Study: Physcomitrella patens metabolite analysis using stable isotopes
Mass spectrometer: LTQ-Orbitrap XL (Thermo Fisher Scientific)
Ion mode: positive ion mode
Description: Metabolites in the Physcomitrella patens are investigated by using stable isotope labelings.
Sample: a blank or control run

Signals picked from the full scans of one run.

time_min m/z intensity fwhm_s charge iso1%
46.70 167.056 1.7e4 16 - -
46.70 299.079 1.4e4 16 - -
46.70 149.045 9.6e3 13 - -
46.70 224.063 9.1e3 16 - -
46.70 708.512 8.0e3 40 1 31
46.70 393.106 4.8e3 11 - -
46.70 444.332 4.7e3 21 - -
46.70 878.575 4.3e3 130 - -
46.70 691.511 4.2e3 80 - -
46.70 281.052 4.2e3 16 - -
46.70 635.392 3.9e3 123 - -
46.70 731.587 3.8e3 296 - -
46.70 710.475 3.7e3 88 - -
46.70 248.059 3.6e3 13 - -
46.70 552.499 3.6e3 37 - -
46.70 488.358 3.5e3 58 - -
46.70 639.612 3.3e3 34 - -
46.70 186.981 3.0e3 43 - -
46.70 188.627 3.0e3 435 - -
46.70 188.624 2.9e3 190 - -
46.74 373.098 4.7e3 42 - -
46.74 355.070 3.2e3 29 - -
46.79 432.281 3.5e3 51 2 70
46.88 809.662 8.9e3 24 - -
46.88 405.311 6.3e3 26 - -
46.88 423.346 3.2e3 58 - -
46.88 716.522 3.2e3 75 - -
46.88 683.638 3.0e3 104 - -
46.92 388.310 2.4e4 107 - -
46.92 800.561 1.7e4 232 1 29
46.92 480.158 1.2e4 255 1 31
46.92 793.635 4.8e3 195 - -
46.92 761.497 3.9e3 165 - -
46.92 327.254 3.9e3 42 - -
46.92 433.353 3.6e3 48 - -
46.92 652.419 3.3e3 147 - -
46.92 482.297 3.1e3 107 - -
46.92 428.309 3.1e3 21 - -
46.92 471.369 2.9e3 59 - -
46.96 272.259 3.8e3 21 - -
